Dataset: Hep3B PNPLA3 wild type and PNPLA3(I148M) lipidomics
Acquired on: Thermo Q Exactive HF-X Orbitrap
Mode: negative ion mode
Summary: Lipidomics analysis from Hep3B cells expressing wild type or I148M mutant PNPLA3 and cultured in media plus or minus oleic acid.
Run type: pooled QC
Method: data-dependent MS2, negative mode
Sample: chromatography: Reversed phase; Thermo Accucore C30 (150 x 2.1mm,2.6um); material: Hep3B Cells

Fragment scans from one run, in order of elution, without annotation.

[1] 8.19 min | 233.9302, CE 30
59.080(86)  121.035(76)  154.176(86)  227.749(100)

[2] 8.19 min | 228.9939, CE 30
61.071(4)  68.982(5)  68.995(13)  112.984(100)  115.151(5)
170.907(4)  182.988(37)  207.757(5)  209.790(4)

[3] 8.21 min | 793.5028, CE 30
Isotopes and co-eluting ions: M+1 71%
88.111(78)  94.124(86)  99.855(75)  244.758(85)  273.844(81)
281.250(88)  302.826(100)  454.730(83)  693.939(88)  708.385(91)

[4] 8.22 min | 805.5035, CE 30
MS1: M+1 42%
96.892(25)  178.942(26)  267.233(100)  302.829(56)  309.315(28)
346.699(31)  446.438(26)  471.241(27)  479.272(26)

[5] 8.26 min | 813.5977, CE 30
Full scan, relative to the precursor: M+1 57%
112.985(100)  302.822(41)  338.074(22)  503.566(25)  619.069(23)
644.100(23)

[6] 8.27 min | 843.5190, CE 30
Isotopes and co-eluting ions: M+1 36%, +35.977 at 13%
77.013(32)  82.923(36)  147.019(30)  218.116(32)  302.836(100)
305.248(53)  327.234(44)  357.849(31)  549.676(32)  648.658(39)
679.555(39)  817.959(37)

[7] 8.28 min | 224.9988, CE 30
111.005(100)  164.895(28)  182.823(22)  208.241(20)  224.999(66)

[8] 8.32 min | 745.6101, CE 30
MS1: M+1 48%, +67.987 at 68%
160.873(67)  173.002(67)  190.916(64)  302.836(100)  331.255(67)
373.226(75)  388.672(90)  552.482(72)  672.289(88)

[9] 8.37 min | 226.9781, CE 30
55.918(7)  68.995(23)  78.008(7)  112.984(100)  114.018(7)
130.983(14)  142.991(10)  158.978(24)

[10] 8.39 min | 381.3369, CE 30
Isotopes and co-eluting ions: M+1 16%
60.090(12)  67.069(14)  86.039(12)  91.098(13)  158.911(13)
165.111(13)  193.887(15)  211.956(14)  211.966(26)  219.151(17)
239.130(14)  302.833(19)  326.090(16)  381.338(100)

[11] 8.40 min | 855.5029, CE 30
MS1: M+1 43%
136.862(74)  173.045(77)  253.020(94)  432.354(79)  500.585(100)

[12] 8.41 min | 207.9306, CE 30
54.475(79)  58.515(100)  101.219(93)  103.331(77)  113.059(81)
122.303(89)  125.809(79)  142.740(83)  142.971(81)  164.628(84)
202.990(90)

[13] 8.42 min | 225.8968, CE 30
53.799(23)  55.161(23)  56.048(29)  66.161(29)  68.434(23)
75.658(26)  105.977(25)  112.227(25)  112.703(25)  114.275(32)
160.462(25)  214.717(100)  218.414(29)

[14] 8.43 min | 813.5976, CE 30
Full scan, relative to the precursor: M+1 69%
87.930(32)  88.062(29)  91.050(25)  105.998(33)  112.984(100)
136.957(28)  213.903(29)  302.824(33)  302.855(29)  384.908(29)
452.169(30)  539.719(30)  612.728(30)  625.350(33)  702.409(35)
733.885(39)

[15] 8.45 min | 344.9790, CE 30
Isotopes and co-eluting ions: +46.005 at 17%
58.016(43)  104.083(39)  188.090(44)  203.158(52)  268.223(51)
280.982(100)  302.831(66)  303.933(43)

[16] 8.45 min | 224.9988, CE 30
111.005(100)  130.992(21)  164.895(38)  181.007(30)  224.998(59)

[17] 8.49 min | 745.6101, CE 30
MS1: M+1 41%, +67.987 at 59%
54.069(73)  61.950(77)  141.920(89)  154.136(78)  173.046(83)
185.054(76)  260.287(81)  302.836(100)  406.065(84)  579.613(87)
646.954(89)

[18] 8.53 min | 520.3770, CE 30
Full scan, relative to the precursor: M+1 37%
142.167(35)  145.012(38)  186.873(40)  196.038(43)  205.140(40)
210.942(37)  210.961(75)  214.769(38)  269.143(44)  301.917(38)
454.886(39)  520.377(100)

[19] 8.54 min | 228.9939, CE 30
50.906(4)  68.995(12)  107.867(4)  112.984(100)  128.021(4)
171.113(4)  181.986(4)  182.988(37)  211.005(5)

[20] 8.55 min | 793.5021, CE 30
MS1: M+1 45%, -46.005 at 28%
75.930(30)  112.985(46)  133.832(32)  302.828(100)  480.198(41)
566.470(32)  666.242(35)

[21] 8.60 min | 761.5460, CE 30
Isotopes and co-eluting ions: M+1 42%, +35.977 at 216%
53.914(67)  97.007(76)  111.923(79)  151.897(66)  164.930(73)
168.043(100)  234.262(75)  242.231(68)  263.828(69)  302.826(91)
459.932(73)  535.350(78)  717.927(85)  738.033(84)

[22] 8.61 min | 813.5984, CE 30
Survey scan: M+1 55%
68.995(31)  99.953(23)  103.050(27)  112.984(100)  125.002(26)
148.051(29)  167.021(25)  223.936(25)  276.212(27)  302.830(48)
315.942(25)  408.838(28)  525.412(27)  528.778(27)  689.671(25)

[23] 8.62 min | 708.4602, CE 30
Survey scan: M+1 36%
78.025(43)  92.127(49)  108.125(40)  193.186(45)  203.865(47)
208.892(40)  227.202(52)  234.060(58)  302.833(100)  489.095(46)
566.237(51)  576.050(55)

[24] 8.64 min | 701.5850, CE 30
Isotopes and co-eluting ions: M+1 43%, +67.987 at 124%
179.809(89)  189.958(77)  191.985(84)  200.877(81)  237.085(81)
256.791(81)  302.824(98)  329.878(100)  420.355(86)  426.181(91)
433.428(88)  591.555(89)  637.204(83)

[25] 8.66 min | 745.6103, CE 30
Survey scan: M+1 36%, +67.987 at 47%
110.976(40)  239.105(45)  291.181(42)  302.820(52)  302.838(100)
722.360(42)

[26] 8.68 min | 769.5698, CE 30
65.008(34)  90.035(28)  103.979(30)  112.985(87)  153.907(30)
174.136(32)  239.762(37)  301.946(34)  302.829(100)  558.083(42)

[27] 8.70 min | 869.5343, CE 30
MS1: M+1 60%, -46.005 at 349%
102.029(47)  204.025(53)  290.791(61)  302.820(75)  302.840(100)
331.265(89)  352.979(53)  381.151(50)  432.461(50)  528.028(48)
701.598(69)

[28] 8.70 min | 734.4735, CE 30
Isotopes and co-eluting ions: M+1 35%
168.919(44)  174.891(46)  177.953(42)  181.971(51)  199.016(49)
253.217(100)  302.823(76)  323.075(59)  416.235(50)  416.283(52)
616.348(48)

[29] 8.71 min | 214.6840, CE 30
72.878(85)  76.874(85)  78.938(84)  129.092(100)  140.177(94)

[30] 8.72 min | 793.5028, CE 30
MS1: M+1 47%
55.026(7)  70.929(8)  104.062(8)  202.783(9)  244.815(9)
255.233(100)  266.791(7)  283.243(14)  302.834(22)  327.233(16)

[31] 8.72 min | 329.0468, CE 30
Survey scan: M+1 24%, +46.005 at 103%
86.059(76)  96.991(100)  129.907(73)  309.247(70)

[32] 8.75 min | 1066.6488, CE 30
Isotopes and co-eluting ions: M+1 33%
214.999(100)  302.837(58)  532.322(49)  661.519(56)  702.017(49)
722.725(46)  910.073(49)

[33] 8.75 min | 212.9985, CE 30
118.923(8)  166.993(4)  168.989(100)

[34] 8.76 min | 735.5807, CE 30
60.024(24)  61.952(26)  68.041(24)  81.056(31)  82.039(26)
170.201(31)  214.946(100)  214.957(31)  253.218(35)  301.217(33)
302.218(27)  302.829(39)  316.071(28)

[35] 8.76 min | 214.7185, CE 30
72.009(81)  77.915(100)  127.041(76)  166.142(93)

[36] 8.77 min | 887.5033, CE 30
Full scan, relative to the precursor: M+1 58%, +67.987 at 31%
72.892(23)  113.883(25)  281.247(33)  295.951(24)  302.829(100)
361.067(24)  371.760(23)  383.306(23)  703.022(27)  709.818(26)

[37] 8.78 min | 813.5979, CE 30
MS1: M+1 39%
68.995(20)  86.012(13)  112.984(58)  199.027(11)  210.818(17)
210.826(52)  210.838(100)  210.850(24)  234.963(11)  249.752(12)
286.807(15)  292.684(13)  302.825(37)  346.363(14)  418.943(14)
637.057(12)  646.717(14)

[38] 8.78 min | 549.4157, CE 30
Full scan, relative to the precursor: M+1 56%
56.901(16)  72.091(14)  104.969(15)  135.862(18)  210.803(22)
210.816(71)  210.833(100)  210.846(16)  244.202(16)  247.821(15)
271.885(15)  302.837(25)  313.107(15)  439.471(20)  486.481(23)

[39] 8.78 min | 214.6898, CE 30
131.980(76)  208.849(100)

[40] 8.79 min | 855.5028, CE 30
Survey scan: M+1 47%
62.065(27)  86.904(26)  118.968(23)  200.806(25)  201.170(24)
229.768(28)  298.930(24)  302.834(100)  307.664(25)  383.022(26)
587.268(27)  650.111(31)  797.849(31)

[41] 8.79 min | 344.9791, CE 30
51.013(34)  106.042(39)  126.904(36)  130.825(31)  199.890(35)
215.022(100)  215.034(63)  235.909(31)  243.241(46)  280.983(85)
284.329(41)  306.806(33)  338.789(43)

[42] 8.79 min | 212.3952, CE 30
56.947(6)  68.993(5)  112.984(7)  113.014(5)  118.923(18)
145.164(5)  161.196(5)  166.993(5)  168.989(100)  181.112(5)

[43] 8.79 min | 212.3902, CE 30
118.923(14)  148.031(4)  168.989(100)  202.117(5)

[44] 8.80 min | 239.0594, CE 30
90.112(17)  193.949(24)  195.139(30)  214.253(37)  214.267(31)
223.028(100)

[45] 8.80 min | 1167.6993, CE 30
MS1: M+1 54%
87.008(35)  133.040(18)  262.317(18)  290.088(91)  302.813(39)
302.838(100)  349.864(20)  363.351(24)  417.676(22)  707.730(33)
721.038(21)  1110.968(27)

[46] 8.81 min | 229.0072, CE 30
57.917(5)  59.955(4)  68.995(12)  112.984(100)  132.991(8)
151.093(4)  182.988(38)  219.233(5)  220.768(4)

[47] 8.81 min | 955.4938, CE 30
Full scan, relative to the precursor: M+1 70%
69.024(12)  73.959(13)  76.926(15)  113.120(17)  212.037(35)
212.049(100)  281.249(27)  302.825(21)  391.000(14)  419.927(15)
443.996(14)  449.383(15)  544.052(16)  851.112(18)

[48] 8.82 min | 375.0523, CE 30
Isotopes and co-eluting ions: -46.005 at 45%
110.852(17)  212.025(16)  212.037(100)  212.050(29)  302.823(25)

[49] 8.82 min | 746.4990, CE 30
92.126(24)  138.847(24)  224.886(29)  302.825(100)  478.826(31)
623.574(32)  701.472(30)

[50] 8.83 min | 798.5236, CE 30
74.050(48)  76.891(43)  114.990(46)  142.115(42)  151.867(44)
175.186(53)  208.148(48)  302.820(100)  302.840(99)  304.214(46)
337.212(44)  361.724(43)  377.346(62)  554.721(49)  594.679(50)
632.081(47)

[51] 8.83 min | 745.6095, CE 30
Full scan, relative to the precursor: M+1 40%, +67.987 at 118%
64.985(30)  281.249(64)  302.828(100)  313.252(33)  396.414(29)
515.322(34)  657.178(31)  742.522(32)

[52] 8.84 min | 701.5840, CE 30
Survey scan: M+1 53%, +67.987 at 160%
59.078(32)  73.015(38)  82.025(36)  89.968(31)  109.129(34)
173.977(37)  195.989(43)  225.754(34)  268.793(31)  302.824(100)
302.845(42)  627.997(37)  673.417(40)

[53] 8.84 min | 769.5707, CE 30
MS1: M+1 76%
68.995(24)  112.899(24)  112.984(100)  201.806(23)  238.916(23)
272.904(28)  302.816(41)  302.837(81)  309.171(23)  394.977(25)
408.136(25)  641.515(29)

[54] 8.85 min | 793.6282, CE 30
62.070(12)  87.029(12)  112.984(18)  145.013(14)  151.848(12)
180.031(12)  218.082(13)  255.233(100)  283.243(21)  289.289(12)
302.816(21)  302.837(44)  327.233(31)  364.156(11)  379.943(13)
387.734(12)  389.852(12)  509.811(12)

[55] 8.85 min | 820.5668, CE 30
152.995(8)  229.197(5)  281.249(100)  282.252(71)  283.243(10)
284.247(14)  286.790(3)  302.836(10)  327.233(17)  328.236(17)
814.632(3)

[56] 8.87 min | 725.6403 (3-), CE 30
184.826(26)  187.616(23)  189.746(24)  190.490(24)  214.718(31)
274.599(23)  298.768(25)  302.833(100)  309.238(28)  383.015(28)
428.424(28)  489.637(32)  489.684(32)  495.923(28)  1533.431(28)
1590.008(30)  2016.499(44)  2157.466(30)

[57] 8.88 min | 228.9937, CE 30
52.966(5)  68.995(13)  112.984(100)  132.991(8)  164.847(5)
182.988(39)  209.237(5)  214.959(9)

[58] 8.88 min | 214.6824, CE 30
111.026(100)

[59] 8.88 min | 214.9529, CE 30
56.806(86)  60.706(85)  72.068(79)  78.245(87)  103.526(80)
110.327(98)  142.310(100)  152.247(98)

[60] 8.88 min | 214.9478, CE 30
197.118(100)

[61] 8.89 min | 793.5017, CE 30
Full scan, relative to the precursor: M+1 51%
68.918(26)  95.095(22)  112.984(37)  125.118(20)  128.122(21)
166.984(19)  209.926(20)  214.996(30)  215.007(58)  239.905(21)
252.149(20)  255.233(100)  270.881(20)  302.833(43)  305.911(22)
368.982(24)  393.177(21)  441.452(21)  527.429(24)  549.615(23)
781.355(21)

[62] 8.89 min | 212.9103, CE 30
59.983(3)  63.080(3)  64.003(4)  81.906(3)  97.917(3)
112.984(5)  118.923(13)  168.989(100)  177.217(3)  212.911(11)

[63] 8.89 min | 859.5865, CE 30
63.980(14)  106.051(17)  111.053(18)  168.973(18)  213.150(100)
271.280(15)  289.741(15)  302.834(24)  591.186(18)  634.101(16)
720.499(15)  729.936(17)
